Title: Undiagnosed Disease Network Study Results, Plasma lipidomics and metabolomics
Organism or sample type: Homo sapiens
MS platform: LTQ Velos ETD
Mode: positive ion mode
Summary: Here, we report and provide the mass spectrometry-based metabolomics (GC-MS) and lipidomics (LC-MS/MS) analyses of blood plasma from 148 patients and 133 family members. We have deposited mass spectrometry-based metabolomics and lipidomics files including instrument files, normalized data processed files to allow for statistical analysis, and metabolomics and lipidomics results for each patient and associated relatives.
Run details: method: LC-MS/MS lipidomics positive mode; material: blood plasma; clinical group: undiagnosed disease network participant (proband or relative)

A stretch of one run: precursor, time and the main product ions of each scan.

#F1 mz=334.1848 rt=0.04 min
Top [> 60 %] | 317.0641
High [25–60 %] | 97.0799 316.2244 170.9938 169.0899 100.9995 113.0213 167.0909 109.0027 148.9805

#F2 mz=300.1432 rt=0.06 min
Top [> 60 %] | 283.1389
High [25–60 %] | 282.2396
Mid [5–25 %] | 239.7304 254.1023 255.2187 237.2742 284.1146 222.1389 272.2766
Low [≤ 5 %] | 241.1365

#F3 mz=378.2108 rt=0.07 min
Top [> 60 %] | 99.0436 97.0642 115.0755
High [25–60 %] | 101.0595 131.0699 113.0585 360.2069 141.0897 123.0802 241.1765

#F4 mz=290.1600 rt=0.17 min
Top [> 60 %] | 273.0819
Mid [5–25 %] | 227.0405 169.0779 271.9966
Low [≤ 5 %] | 185.0572 255.1159 127.0628 213.1574 245.2276

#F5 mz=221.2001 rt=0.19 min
Top [> 60 %] | 203.0321
Mid [5–25 %] | 179.1419 163.0281 193.1207 161.0406 137.1025 177.0589 133.0892 165.0120 123.0710

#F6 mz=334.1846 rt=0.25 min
Top [> 60 %] | 317.1108
High [25–60 %] | 171.1291 316.2025 100.9954 168.9668 115.0339 96.9776 109.0554 113.0567 149.0370

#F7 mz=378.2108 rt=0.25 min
Top [> 60 %] | 97.0644 99.0433 115.0753 131.0704
High [25–60 %] | 123.0790 141.0910 111.0795 289.3454 238.2243 360.1858

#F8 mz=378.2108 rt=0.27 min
Top [> 60 %] | 360.2159 361.1442
High [25–60 %] | 99.0539 343.1777 97.0738 248.2318 123.0320 315.0567
Mid [5–25 %] | 113.0472 334.3056

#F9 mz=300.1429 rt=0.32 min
Top [> 60 %] | 283.1038
High [25–60 %] | 282.1236
Mid [5–25 %] | 255.2385 254.1383 253.1526
Low [≤ 5 %] | 212.1837 240.1729 168.9661 239.2191 265.1950

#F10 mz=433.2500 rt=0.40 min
Top [> 60 %] | 415.2069 416.1529
High [25–60 %] | 398.2166
Mid [5–25 %] | 373.1176 375.2277 320.9341 313.1284 275.1407 355.7598 289.1118

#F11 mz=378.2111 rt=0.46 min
Top [> 60 %] | 360.2740 361.2340
High [25–60 %] | 315.2032 99.0944 157.0250 343.2751 97.0471 318.0750 115.0094 304.3681

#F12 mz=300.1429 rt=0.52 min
Top [> 60 %] | 283.1643
High [25–60 %] | 282.1913
Mid [5–25 %] | 254.2021 255.1570 200.1218
Low [≤ 5 %] | 270.0715 226.1336 137.0721 211.2341 268.0309

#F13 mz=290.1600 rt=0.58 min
Top [> 60 %] | 273.0070
Mid [5–25 %] | 227.1107 168.9806
Low [≤ 5 %] | 255.1692 185.0920 237.1529 248.1786 245.1148 246.1695 127.0836

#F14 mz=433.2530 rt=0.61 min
Top [> 60 %] | 415.2131 416.2877
High [25–60 %] | 373.2011
Mid [5–25 %] | 320.8739 289.1946 375.2386 389.0661 359.2578 345.2617 397.3142

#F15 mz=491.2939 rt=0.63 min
Top [> 60 %] | 473.2990 474.2699
High [25–60 %] | 491.2934 361.3324 403.2820 431.2617
Mid [5–25 %] | 433.2358 472.5518 456.3837 415.3135

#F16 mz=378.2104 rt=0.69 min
Top [> 60 %] | 361.0984 360.2928
High [25–60 %] | 99.0316 343.1665 96.9910 248.2457 115.0785
Mid [5–25 %] | 318.2574 113.0211 123.0109

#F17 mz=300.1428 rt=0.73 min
Top [> 60 %] | 283.0729
High [25–60 %] | 282.1236
Mid [5–25 %] | 264.2431 255.1357 241.1412
Low [≤ 5 %] | 193.0480 223.0970 155.0908 265.0931 242.1678

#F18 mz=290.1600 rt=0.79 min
Top [> 60 %] | 273.1374
Mid [5–25 %] | 227.0762 169.0148
Low [≤ 5 %] | 255.1730 185.0628 273.8831 245.1826 237.1390

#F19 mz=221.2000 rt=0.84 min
Top [> 60 %] | 203.0673
High [25–60 %] | 175.1800
Mid [5–25 %] | 179.1276 177.1048 161.0458 165.0702 163.0278 193.1595 125.0137 148.9679

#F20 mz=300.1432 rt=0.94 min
Top [> 60 %] | 283.1631
High [25–60 %] | 282.2341
Mid [5–25 %] | 255.2323 254.1127 237.1528 241.2031 240.1401
Low [≤ 5 %] | 265.3240 212.2337 169.0977

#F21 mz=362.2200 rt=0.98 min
Top [> 60 %] | 345.1247
High [25–60 %] | 344.1914
Mid [5–25 %] | 99.0714 156.9335 327.2168 232.1412 113.0198 302.0856 316.9562 111.0516

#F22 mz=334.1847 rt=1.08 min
Top [> 60 %] | 317.1469
High [25–60 %] | 171.1071 316.1268 96.9977 166.9814 101.0074 169.0178 112.9784 122.9667 257.0534

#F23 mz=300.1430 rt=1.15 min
Top [> 60 %] | 283.0726
High [25–60 %] | 282.1517
Mid [5–25 %] | 241.0985 254.0934 265.2126 255.1997
Low [≤ 5 %] | 237.0975 264.2659 141.0808 244.0665

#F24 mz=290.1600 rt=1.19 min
Top [> 60 %] | 273.0870
Mid [5–25 %] | 227.0594 169.0076 271.9972
Low [≤ 5 %] | 185.1104 255.2148 274.1140 226.0137

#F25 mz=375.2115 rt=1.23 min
Top [> 60 %] | 357.2445
High [25–60 %] | 358.2733
Mid [5–25 %] | 317.0823 314.9816 331.2067 329.2920 339.1927 303.3189 340.1183 261.2323

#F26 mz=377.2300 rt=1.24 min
Top [> 60 %] | 123.0797 317.1356 331.1935 164.9225 289.1124 139.0730 195.1372 234.8304 282.1180 187.9272

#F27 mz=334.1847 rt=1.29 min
Top [> 60 %] | 317.2173
High [25–60 %] | 100.9796 169.0331 316.2108 97.0356 171.0711 149.0668 114.9964 112.9302 108.9881

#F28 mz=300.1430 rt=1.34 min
Top [> 60 %] | 283.2421 282.3378
Mid [5–25 %] | 255.2907 241.0810 242.1980 265.3055
Low [≤ 5 %] | 237.0304 264.1821 258.2154 239.2935

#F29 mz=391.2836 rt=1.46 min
Top [> 60 %] | 374.2483 375.2451
High [25–60 %] | 357.2608 113.0562
Mid [5–25 %] | 334.2075 328.9938 99.0210 148.9664 157.0927 341.1269

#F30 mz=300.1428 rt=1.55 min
Top [> 60 %] | 283.1742
Mid [5–25 %] | 255.2546 258.1978 264.2497 237.1863 212.1372
Low [≤ 5 %] | 240.2560 241.0631 227.0390 211.2099

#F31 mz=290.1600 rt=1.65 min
Top [> 60 %] | 273.0510
Mid [5–25 %] | 227.0597 169.0209
Low [≤ 5 %] | 255.1426 185.1437 127.0883 273.9485 237.1948 209.0968

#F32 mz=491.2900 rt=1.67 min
Top [> 60 %] | 473.1800 474.2130
High [25–60 %] | 403.2109 433.1272 431.1595
Mid [5–25 %] | 455.3637 447.1405 432.1463 456.2314 319.1689

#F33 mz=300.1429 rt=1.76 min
Top [> 60 %] | 283.1533 282.2309
Mid [5–25 %] | 255.3069 240.2399 228.2470 222.1416 265.1967
Low [≤ 5 %] | 255.9811 242.1662 281.3009

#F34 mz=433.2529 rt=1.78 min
Top [> 60 %] | 415.2160 416.2245
High [25–60 %] | 373.1449
Mid [5–25 %] | 397.3443 387.2592 289.0540 320.9085 375.2037 275.1875 359.2730

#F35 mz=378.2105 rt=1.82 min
Top [> 60 %] | 361.0975 360.1911
High [25–60 %] | 343.1276 114.9665
Mid [5–25 %] | 97.0521 99.0250 123.0012 157.0946 111.0137 125.0282

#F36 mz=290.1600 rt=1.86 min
Top [> 60 %] | 273.0672
High [25–60 %] | 227.0534
Mid [5–25 %] | 169.0745
Low [≤ 5 %] | 185.0525 255.2633 245.0863

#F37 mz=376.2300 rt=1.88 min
Top [> 60 %] | 359.2185 341.1369
High [25–60 %] | 358.2822 157.0273
Mid [5–25 %] | 98.9860 331.3065 316.3080 299.2121 97.0301 313.2180

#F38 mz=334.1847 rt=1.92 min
Top [> 60 %] | 317.0906
High [25–60 %] | 97.0204 100.9420 171.0484 113.0435 115.0772 169.0712 167.0689 109.0660 316.1775

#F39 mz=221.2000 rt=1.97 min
Top [> 60 %] | 203.1234
Mid [5–25 %] | 161.1750 175.0890 179.0615 133.0958 113.1179 193.1288 109.0352 111.0496 137.1291

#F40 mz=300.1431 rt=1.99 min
Top [> 60 %] | 283.0963
High [25–60 %] | 282.0313
Mid [5–25 %] | 255.0853 240.2108 237.0160 254.0739 264.0979
Low [≤ 5 %] | 109.0466 265.2307 241.0896

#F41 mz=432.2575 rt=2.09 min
Top [> 60 %] | 415.3125 416.3315 375.1612
Mid [5–25 %] | 397.0953 321.0779 398.2540 127.0347 323.0955 422.1485 289.3301

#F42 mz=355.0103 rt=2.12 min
Top [> 60 %] | 308.9707 337.1035
High [25–60 %] | 294.9747 292.9438 355.0105
Mid [5–25 %] | 311.0850 247.1399 336.1153
Low [≤ 5 %] | 267.1322 251.0754

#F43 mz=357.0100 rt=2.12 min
Top [> 60 %] | 357.0075
Mid [5–25 %] | 296.9865 311.0021 247.0919
Low [≤ 5 %] | 267.0123 310.0084 295.9928 252.9966 143.0813 295.0089

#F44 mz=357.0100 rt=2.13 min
Top [> 60 %] | 311.0888 339.1028
High [25–60 %] | 297.0643 295.0452
Mid [5–25 %] | 313.1530 310.1363 338.1471 247.1208 296.1312 312.1129

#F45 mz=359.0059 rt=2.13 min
Top [> 60 %] | 312.9975 341.0543
High [25–60 %] | 298.9636 297.0464 311.9623
Mid [5–25 %] | 247.0487 340.1151 314.9908 298.0096 295.9752

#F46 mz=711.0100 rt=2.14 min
Top [> 60 %] | 355.0110 357.0078
Mid [5–25 %] | 711.0099 356.0142
Low [≤ 5 %] | 309.0054 294.9890 247.0918 311.0016 296.9872 665.0059

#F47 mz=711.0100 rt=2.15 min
Top [> 60 %] | 693.3921 355.0397 357.0449
High [25–60 %] | 665.1766 694.4208
Mid [5–25 %] | 356.1701 358.1360 679.3553 675.5316 692.0963

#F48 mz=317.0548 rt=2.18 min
Top [> 60 %] | 299.1877 271.0600
High [25–60 %] | 289.0507
Mid [5–25 %] | 300.1660 281.1768
Low [≤ 5 %] | 298.1454 289.8935 188.1596 272.2643 229.2562

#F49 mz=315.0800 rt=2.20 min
Top [> 60 %] | 297.1134
High [25–60 %] | 282.9822 187.0519 269.1623 298.0976 255.1425
Mid [5–25 %] | 287.1708 279.1177 257.0583 300.1474

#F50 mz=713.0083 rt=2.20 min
Top [> 60 %] | 355.0107 359.0064 357.0075
High [25–60 %] | 713.0058
Mid [5–25 %] | 358.0093 356.0140 396.9615
Low [≤ 5 %] | 247.0918 311.0028 309.0050

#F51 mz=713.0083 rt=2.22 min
Top [> 60 %] | 695.3359 358.9549
High [25–60 %] | 354.9410 356.9423 694.3455 669.1144
Mid [5–25 %] | 357.9718 666.9729 696.2651 681.2279

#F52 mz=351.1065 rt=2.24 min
Top [> 60 %] | 333.2937
High [25–60 %] | 293.0879 210.0610 332.3041 218.1358
Mid [5–25 %] | 211.1266 307.1619 319.2234 315.1661 171.1017

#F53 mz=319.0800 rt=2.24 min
Top [> 60 %] | 290.0638
High [25–60 %] | 300.0486
Mid [5–25 %] | 272.0531 291.0656 289.0601 256.0968 302.1020
Low [≤ 5 %] | 271.0485 301.0505 232.0601

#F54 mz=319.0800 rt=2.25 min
Top [> 60 %] | 302.1431
High [25–60 %] | 301.1583
Mid [5–25 %] | 300.1163 272.0465 221.1390 168.9238 273.0778 156.9596 283.1444 177.1856

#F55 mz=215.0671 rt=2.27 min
Top [> 60 %] | 118.9905
Mid [5–25 %] | 101.0166 83.0612 164.9613 96.9879
Low [≤ 5 %] | 196.9729 182.9868 136.9782 184.9830

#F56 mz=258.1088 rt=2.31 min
Top [> 60 %] | 104.1066 258.1114
Mid [5–25 %] | 184.0731 124.9996
Low [≤ 5 %] | 199.0363

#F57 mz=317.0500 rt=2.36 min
Top [> 60 %] | 289.0604
Mid [5–25 %] | 299.0450 271.0500 284.0139 301.1159 256.1152

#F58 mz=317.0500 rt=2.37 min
Top [> 60 %] | 299.1253
High [25–60 %] | 271.0937 300.1156
Mid [5–25 %] | 289.0938 298.1445 284.0353 256.2312 301.2146 257.0599 285.0926

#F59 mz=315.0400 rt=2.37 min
Top [> 60 %] | 315.0363
Mid [5–25 %] | 283.0102
Low [≤ 5 %] | 219.0390 118.9865 255.1123 300.1098 189.0284 297.1226 287.1385 269.1277

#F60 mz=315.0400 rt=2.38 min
Top [> 60 %] | 283.0426 297.1357
High [25–60 %] | 287.1540
Mid [5–25 %] | 255.2386 298.2414 269.1890 219.0811 300.1900 296.1788 187.1359

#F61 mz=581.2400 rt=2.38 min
Top [> 60 %] | 581.2380
High [25–60 %] | 295.1072 537.2484 253.0967 522.2249 297.1225
Mid [5–25 %] | 463.2117 563.2274 402.1804 508.2089

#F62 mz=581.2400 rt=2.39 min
Top [> 60 %] | 295.0586
High [25–60 %] | 581.2452
Mid [5–25 %] | 537.2739 253.0392 563.2921
Low [≤ 5 %] | 297.0952 285.0894 564.2308 538.2440

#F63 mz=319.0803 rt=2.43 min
Top [> 60 %] | 302.1008 256.0968
Mid [5–25 %] | 232.9893 213.8150 135.8584 127.9935 182.0374

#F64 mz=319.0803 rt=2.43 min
Top [> 60 %] | 302.1606
High [25–60 %] | 301.2006
Mid [5–25 %] | 300.2825 221.1095 157.1810 283.2909 271.2024 163.0998 243.1653 277.2157

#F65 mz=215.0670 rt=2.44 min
Top [> 60 %] | 118.9925
Mid [5–25 %] | 101.0240 83.0221 164.9680 97.0079 71.0777
Low [≤ 5 %] | 197.0673 183.0206 185.0363 137.0084

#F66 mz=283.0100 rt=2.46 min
Top [> 60 %] | 177.0029 132.9751
High [25–60 %] | 89.0487 265.1013
Mid [5–25 %] | 195.0392 239.1131 221.0715 283.0100
Low [≤ 5 %] | 123.1049 209.1815

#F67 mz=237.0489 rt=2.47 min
Top [> 60 %] | 205.0132
High [25–60 %] | 219.1552
Mid [5–25 %] | 118.9332 179.0542 177.0539 191.1338 123.0687
Low [≤ 5 %] | 195.1855 140.9844 104.0547

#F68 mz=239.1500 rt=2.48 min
Top [> 60 %] | 133.0198
High [25–60 %] | 177.1107 89.0691
Mid [5–25 %] | 221.1222 195.0667 151.0403
Low [≤ 5 %] | 181.1289 179.0878 193.2144

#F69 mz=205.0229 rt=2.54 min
Top [> 60 %] | 188.0695
Mid [5–25 %] | 187.2176 145.0346 135.0302
Low [≤ 5 %] | 160.1730 147.0694 164.0324 161.0843 149.1301 131.1548

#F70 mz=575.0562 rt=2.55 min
Top [> 60 %] | 283.0565 315.0681
Mid [5–25 %] | 493.0792 557.4466 445.2473 556.6513 369.2514 515.3032 313.1946 385.4199

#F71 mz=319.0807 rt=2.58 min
Top [> 60 %] | 301.2728
High [25–60 %] | 237.1273 302.2072 259.1375 221.2137
Mid [5–25 %] | 205.0449 157.0079 199.1604 300.3191 287.1880

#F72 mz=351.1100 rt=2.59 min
Top [> 60 %] | 186.9950
High [25–60 %] | 104.9918
Mid [5–25 %] | 268.9980 171.1195 128.9533
Low [≤ 5 %] | 210.1275 186.9124 192.0956 123.0414 291.1559

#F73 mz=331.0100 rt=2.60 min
Top [> 60 %] | 331.0089
Mid [5–25 %] | 237.0492
Low [≤ 5 %] | 249.0592 299.0033 186.0572 104.9917 145.1042 128.9531 287.0533 151.0512

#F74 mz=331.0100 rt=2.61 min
Top [> 60 %] | 299.0777
High [25–60 %] | 249.0730
Mid [5–25 %] | 313.2433 253.1650 263.0972 271.1392 287.0945
Low [≤ 5 %] | 312.3181 314.2244 256.2277

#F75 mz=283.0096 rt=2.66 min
Top [> 60 %] | 177.0366 132.9695
High [25–60 %] | 89.0894 265.0961
Mid [5–25 %] | 195.0396 209.0064 239.0450 221.1216 223.1554 225.1392

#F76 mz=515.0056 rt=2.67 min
Top [> 60 %] | 186.9950
High [25–60 %] | 268.9980 104.9919

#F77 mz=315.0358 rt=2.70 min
Top [> 60 %] | 283.0206
High [25–60 %] | 297.1295
Mid [5–25 %] | 287.1769 255.2301 219.1322 298.2145 233.1100 227.1176 187.1231
Low [≤ 5 %] | 269.1838

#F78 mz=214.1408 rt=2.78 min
Top [> 60 %] | 196.1381
High [25–60 %] | 195.0671 158.0612 172.0683
Mid [5–25 %] | 181.1169 197.0886 167.1639 182.1161 125.0653 168.9973

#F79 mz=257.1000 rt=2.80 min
Top [> 60 %] | 159.0039
High [25–60 %] | 239.0561 174.9538
Mid [5–25 %] | 211.1338 240.1197 117.0716 131.0326 197.1397
Low [≤ 5 %] | 212.9476 215.1463

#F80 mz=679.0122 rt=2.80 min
Top [> 60 %] | 268.9977
High [25–60 %] | 128.9532 186.9950
Mid [5–25 %] | 104.9916 181.0843 142.0119 303.1548 252.2194 187.1286 166.1971

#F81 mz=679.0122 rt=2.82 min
Top [> 60 %] | 597.1389 661.4229
High [25–60 %] | 515.0882 662.4335 635.0781 619.5688
Mid [5–25 %] | 549.2833 591.4238 618.7789 605.4115

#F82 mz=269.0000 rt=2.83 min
Top [> 60 %] | 104.9919
High [25–60 %] | 186.9951
Low [≤ 5 %] | 181.0834 186.9122 123.0413 128.9533

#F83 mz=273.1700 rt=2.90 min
Top [> 60 %] | 255.2991
High [25–60 %] | 133.1359 227.2622 256.1155
Mid [5–25 %] | 245.1713 241.1551 254.1899 199.2239 237.2794 87.1221

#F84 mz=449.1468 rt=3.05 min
Top [> 60 %] | 393.0853
High [25–60 %] | 337.0228 449.1433
Mid [5–25 %] | 260.9918
Low [≤ 5 %] | 147.1167 177.0680 269.1299

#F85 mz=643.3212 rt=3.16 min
Top [> 60 %] | 299.1385
High [25–60 %] | 570.1579 331.1022
Mid [5–25 %] | 343.1012 625.1706 615.1931 508.1137 357.0546 542.1542 628.1751

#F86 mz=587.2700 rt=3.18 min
Top [> 60 %] | 587.2743 300.1414 299.1385
High [25–60 %] | 298.1261 297.1226 301.1435
Mid [5–25 %] | 568.2623 463.2054 464.2119 527.2563

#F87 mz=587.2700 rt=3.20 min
Top [> 60 %] | 300.1576 299.1795
High [25–60 %] | 301.1516
Low [≤ 5 %] | 569.2911

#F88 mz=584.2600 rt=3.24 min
Top [> 60 %] | 299.1735
High [25–60 %] | 286.1628 297.1804 567.3175
Mid [5–25 %] | 540.3547 511.2709 525.3338 298.1713 569.4086 300.1900

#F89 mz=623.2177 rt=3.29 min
Top [> 60 %] | 325.0714 337.1422
High [25–60 %] | 579.1860
Mid [5–25 %] | 605.2410 563.3194 488.2290 493.2982 299.1225
Low [≤ 5 %] | 535.4087 485.4521

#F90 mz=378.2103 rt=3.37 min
Top [> 60 %] | 360.3748
High [25–60 %] | 361.2725 98.9868 343.2881
Mid [5–25 %] | 123.0341 101.0720 318.2779 315.1754 115.0953 113.0974

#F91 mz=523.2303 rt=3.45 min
Top [> 60 %] | 465.2150
High [25–60 %] | 504.6834 505.4093 463.2065
Mid [5–25 %] | 479.2051 409.2733 487.3935 514.1910 403.2908 449.3669

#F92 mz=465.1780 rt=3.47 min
Top [> 60 %] | 433.2130 387.2393
High [25–60 %] | 409.1785
Low [≤ 5 %] | 331.1711 447.3432 377.2210 369.2294 408.4853 405.4005

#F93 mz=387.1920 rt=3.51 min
Top [> 60 %] | 331.1293
Mid [5–25 %] | 105.0695 387.1925 175.0150 275.0673 231.0775
Low [≤ 5 %] | 101.0592 227.0463

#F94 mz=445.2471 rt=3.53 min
Top [> 60 %] | 271.2050
High [25–60 %] | 427.3188 253.1932
Mid [5–25 %] | 409.3077 341.0158 313.1609 399.3252 359.0182 255.1195 237.1481

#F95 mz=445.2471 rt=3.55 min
Top [> 60 %] | 427.2819
High [25–60 %] | 428.3068 429.2749 271.1795 409.3185
Mid [5–25 %] | 385.2491 399.4431 313.2224 341.1156 357.2408

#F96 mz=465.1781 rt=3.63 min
Top [> 60 %] | 433.1707 387.2121
High [25–60 %] | 409.0966
Low [≤ 5 %] | 331.1376 377.1240 447.3119 369.1736

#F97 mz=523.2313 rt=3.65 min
Top [> 60 %] | 465.3045
High [25–60 %] | 505.4106 504.5045
Mid [5–25 %] | 463.2337 479.2869 514.2454 411.3489 464.2033 487.4711
Low [≤ 5 %] | 461.4333

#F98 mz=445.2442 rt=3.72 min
Top [> 60 %] | 427.3158 271.1974
High [25–60 %] | 428.2250 409.3499 429.1704
Mid [5–25 %] | 399.3244 385.2419 253.2433 401.2394 426.2673

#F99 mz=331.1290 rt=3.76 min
Top [> 60 %] | 275.0431 174.9505
High [25–60 %] | 231.0186
Mid [5–25 %] | 313.1672 226.9582 331.1282 83.0892 180.9813 253.0874
Low [≤ 5 %] | 271.1553

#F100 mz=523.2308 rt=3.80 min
Top [> 60 %] | 465.1729
Mid [5–25 %] | 505.3501 504.5153 463.3261 514.7584 435.3104
Low [≤ 5 %] | 393.1940 461.3087 425.2140 479.2598
